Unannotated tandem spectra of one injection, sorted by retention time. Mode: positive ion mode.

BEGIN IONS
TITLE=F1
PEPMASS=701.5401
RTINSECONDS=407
135.1178 1
147.1164 1
161.1351 1
184.0712 1
219.2092 1
243.2123 1
297.0811 1
315.2006 2
333.2033 4
337.2747 8
338.2764 8
338.3006 1
355.0632 2
356.0690 2
364.2616 4
365.2675 3
367.3310 1
369.3513 15
370.3542 2
371.0983 1
383.3312 32
428.3046 3
430.0838 1
441.3115 1
460.2974 1
461.2774 1
538.4832 2
552.5036 3
559.5070 1
560.5069 5
560.5399 1
683.5537 4
684.5187 1
699.2864 1
701.5422 100
END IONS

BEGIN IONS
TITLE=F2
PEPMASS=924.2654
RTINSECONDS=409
184.0721 3
221.0813 1
223.0675 2
267.0031 2
281.0528 4
297.0815 2
299.0598 2
341.0200 7
355.0692 23
359.0269 1
371.1011 25
373.0742 1
415.0342 1
429.0855 16
445.1172 13
463.1294 1
503.1087 5
519.1306 3
651.1268 1
651.1628 1
810.6052 1
811.6008 2
811.6348 1
834.5958 8
835.6105 1
836.5848 1
836.6138 2
837.6152 1
864.4813 2
873.1758 1
889.2286 13
921.3192 1
924.2670 100
END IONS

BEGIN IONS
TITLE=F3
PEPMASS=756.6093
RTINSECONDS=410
161.1311 3
184.0737 4
219.1736 3
243.2094 2
299.2012 2
317.2111 6
335.2216 9
353.2334 2
369.3513 100
370.3550 9
371.3591 6
525.4291 3
603.4718 5
685.5598 6
703.5649 12
721.5702 6
756.6002 60
END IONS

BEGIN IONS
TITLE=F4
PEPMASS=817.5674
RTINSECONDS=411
184.0738 5
341.3065 1
502.3260 4
504.3184 1
506.2947 1
506.3575 8
507.3605 1
524.3739 1
526.3255 5
603.5287 2
627.5286 2
634.5448 1
664.2789 1
675.4366 5
675.9509 1
758.5124 1
758.5470 1
759.5723 1
760.5592 1
786.5982 2
787.6136 2
788.6034 1
789.4805 1
789.6050 1
807.5706 1
810.5962 11
811.5966 1
812.6018 1
813.6218 1
814.6340 1
814.9279 1
817.5727 100
END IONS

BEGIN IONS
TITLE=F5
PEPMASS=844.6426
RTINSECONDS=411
184.0724 12
786.5977 100
844.6453 23
END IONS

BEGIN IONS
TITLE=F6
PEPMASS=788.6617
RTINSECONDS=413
86.0973 3
124.9998 6
184.0731 100
185.0759 56
186.0776 31
525.3724 3
526.3763 2
786.0732 18
END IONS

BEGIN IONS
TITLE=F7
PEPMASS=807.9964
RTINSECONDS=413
184.0732 40
185.0758 5
786.6000 92
787.6027 100
788.6065 27
END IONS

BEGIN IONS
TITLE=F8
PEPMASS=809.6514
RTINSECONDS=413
184.0733 38
625.5137 1
626.5195 3
749.5036 1
750.5091 4
773.5079 1
786.5974 6
787.6082 3
788.6037 3
789.6085 2
790.6132 2
791.6389 1
807.0541 1
809.6468 100
END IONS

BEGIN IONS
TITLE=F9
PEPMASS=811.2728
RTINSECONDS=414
86.0975 3
124.9997 6
184.0730 100
185.0757 24
524.3708 2
807.9958 2
808.9930 10
END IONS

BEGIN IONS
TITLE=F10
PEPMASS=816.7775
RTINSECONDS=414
184.0718 83
185.0729 31
186.0788 11
397.3862 6
499.3253 4
526.3176 6
601.5162 7
627.5315 9
633.5172 5
633.5470 21
757.5190 15
757.5437 11
758.5275 5
758.5674 12
758.5973 8
759.5959 3
760.5800 39
784.5798 7
786.5923 71
786.6379 9
787.5634 3
787.6058 100
788.5982 33
788.6313 14
798.5928 4
799.6081 11
810.6006 42
810.6332 9
811.6044 69
811.6335 26
812.6123 83
813.6223 19
END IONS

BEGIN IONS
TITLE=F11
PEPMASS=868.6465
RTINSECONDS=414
184.0720 10
810.6011 100
868.6553 22
END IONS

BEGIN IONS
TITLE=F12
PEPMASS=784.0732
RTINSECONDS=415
124.9994 3
184.0736 100
185.0760 9
369.3524 14
758.5819 3
761.5974 6
762.5889 8
763.5876 3
764.6004 2
781.1151 3
781.5652 2
782.1138 2
782.5720 2
END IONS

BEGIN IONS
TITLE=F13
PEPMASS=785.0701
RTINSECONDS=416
124.9990 3
166.0637 2
184.0732 100
185.0772 8
257.2244 2
369.3533 26
370.3512 5
749.5279 2
749.5876 3
760.5969 2
782.5597 2
782.5855 5
785.0620 3
END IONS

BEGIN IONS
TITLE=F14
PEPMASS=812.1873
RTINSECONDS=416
124.9999 4
184.0735 100
185.0763 20
186.0775 4
809.9980 3
END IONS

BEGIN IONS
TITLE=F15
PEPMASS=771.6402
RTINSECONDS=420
184.0730 100
185.0745 2
331.1888 3
332.1906 3
349.1993 3
350.2025 2
367.2091 4
367.3336 2
368.2169 3
368.3406 4
369.3515 40
370.3556 52
371.3558 2
630.5441 7
700.5432 4
718.5563 6
736.5597 13
753.6190 5
754.5760 3
769.1465 2
END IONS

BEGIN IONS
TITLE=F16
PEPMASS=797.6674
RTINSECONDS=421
184.0730 100
185.0753 4
502.3282 3
625.5115 7
749.5082 10
779.6393 3
786.5968 68
787.6035 7
788.6011 5
789.6026 6
790.6209 3
795.0807 2
END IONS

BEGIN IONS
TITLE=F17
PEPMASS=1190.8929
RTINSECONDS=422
184.0728 8
760.6018 2
774.6057 19
775.6062 9
786.5984 100
787.6059 41
788.6071 5
808.5804 40
809.5858 21
810.5934 20
811.6139 4
812.6032 2
812.6310 5
813.6132 3
1190.8827 62
END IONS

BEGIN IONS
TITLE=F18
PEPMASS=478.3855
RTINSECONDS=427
88.1131 100
281.0474 5
478.3804 45
END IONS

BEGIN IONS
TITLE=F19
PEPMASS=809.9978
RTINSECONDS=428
184.0725 100
185.0776 2
258.2777 2
369.3532 3
602.5164 2
604.5369 3
625.5117 3
626.5165 12
749.5049 3
750.5088 13
787.6032 6
788.6077 4
789.6098 2
791.6346 2
801.6193 2
END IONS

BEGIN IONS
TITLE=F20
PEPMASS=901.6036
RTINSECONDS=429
184.0742 11
219.1740 100
264.2665 7
346.1776 5
350.3387 10
362.1700 13
363.1781 10
525.2811 8
534.5229 37
552.5354 17
564.3377 24
566.3082 5
576.5001 13
580.3400 5
585.4263 5
628.3766 5
632.3210 6
743.4506 37
744.4540 6
770.4689 7
784.4876 15
786.5892 22
799.4742 9
799.5131 62
800.6001 18
800.6215 16
813.6180 36
814.5898 22
814.6246 67
841.5134 10
847.6545 9
848.6573 16
848.6836 45
866.6470 6
884.6279 7
884.6685 16
END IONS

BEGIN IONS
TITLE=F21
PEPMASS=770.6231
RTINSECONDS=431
161.1332 2
184.0734 17
317.2122 4
335.2226 7
349.2005 2
369.3516 100
370.3578 2
385.2215 2
525.4294 3
603.4775 4
629.5510 3
685.5536 5
703.5630 9
717.5516 3
735.5466 4
753.5593 5
762.5983 5
END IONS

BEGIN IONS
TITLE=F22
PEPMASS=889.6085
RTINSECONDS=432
163.1128 3
184.0740 3
217.1543 2
219.1732 36
307.1186 3
334.1780 2
346.1751 1
362.1660 7
363.1796 4
468.2047 4
524.2718 8
525.2787 3
564.3377 4
580.3358 2
581.3437 10
630.3083 3
686.3804 17
687.3868 4
742.4275 7
742.4527 7
743.4516 21
762.5763 3
782.5057 4
788.6038 4
798.5056 4
799.5143 70
801.6178 2
801.6497 2
802.6137 2
807.6209 3
836.6950 3
854.6537 1
889.6215 100
END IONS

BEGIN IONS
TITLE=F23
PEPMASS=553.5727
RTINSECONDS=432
252.2683 6
253.2715 5
264.2685 53
265.2720 57
282.2790 7
283.2821 9
505.5157 5
517.5158 17
535.5269 100
END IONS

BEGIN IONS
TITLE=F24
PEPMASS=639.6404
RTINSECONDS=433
88.1137 39
147.1165 2
224.0477 2
264.2675 8
369.3481 15
370.3573 17
454.2204 7
509.1926 3
509.2821 5
510.1900 25
510.2870 5
510.2990 5
534.5212 33
552.5244 8
566.2567 15
622.3088 72
622.4058 26
622.4670 4
639.6376 100
END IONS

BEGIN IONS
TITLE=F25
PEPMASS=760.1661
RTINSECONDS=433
124.9999 4
184.0729 100
185.0751 6
758.1653 2
END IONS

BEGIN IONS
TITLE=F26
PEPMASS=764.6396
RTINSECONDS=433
124.9993 3
184.0732 100
185.0760 38
186.0772 16
579.5339 3
762.1469 8
END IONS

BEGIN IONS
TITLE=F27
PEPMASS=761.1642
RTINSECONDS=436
125.0003 5
184.0734 100
185.0762 10
369.3515 3
492.3406 3
493.3405 4
579.5262 8
580.5343 8
739.5381 3
END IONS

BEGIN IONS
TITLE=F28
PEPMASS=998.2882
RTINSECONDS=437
207.0345 1
221.0854 1
223.0633 2
266.9969 1
281.0500 4
285.0076 1
297.0835 1
299.0589 1
341.0186 4
355.0702 17
359.0269 1
371.1008 19
415.0335 1
429.0877 12
445.1180 12
503.1078 7
519.1336 2
575.4968 1
593.1563 1
667.1786 1
725.1566 1
741.1873 1
927.6606 1
945.7023 1
947.2051 1
963.2511 12
995.0674 1
998.2838 100
END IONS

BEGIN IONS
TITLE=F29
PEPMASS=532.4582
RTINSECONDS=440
55.0212 4
89.0068 3
115.0210 3
143.0161 35
161.0266 4
329.2151 43
347.2222 3
369.3500 8
515.4126 100
END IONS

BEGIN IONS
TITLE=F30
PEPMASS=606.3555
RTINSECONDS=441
159.0801 6
193.0408 5
205.0416 4
213.1641 5
214.1670 6
215.1432 15
216.1471 12
223.0516 32
224.0553 16
241.0631 10
242.0663 6
243.1740 6
244.1783 7
271.2055 32
272.2092 38
279.1151 100
280.1180 83
297.1256 17
298.1292 13
305.0350 4
335.1772 72
336.1809 94
343.0841 12
344.0887 10
354.1908 4
361.0955 7
362.1012 6
399.1505 4
400.1547 4
418.1603 5
438.1316 6
493.1883 7
494.1921 22
549.2543 4
550.2568 37
604.3779 11
END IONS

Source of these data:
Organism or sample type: Rattus norvegicus
Method: reversed phase LC-QTOF
Time: 52 weeks of diet
Treatment: caloric restriction 40%
Material: plasma
Genotype: high capacity runner
Feeding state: Fed
Study: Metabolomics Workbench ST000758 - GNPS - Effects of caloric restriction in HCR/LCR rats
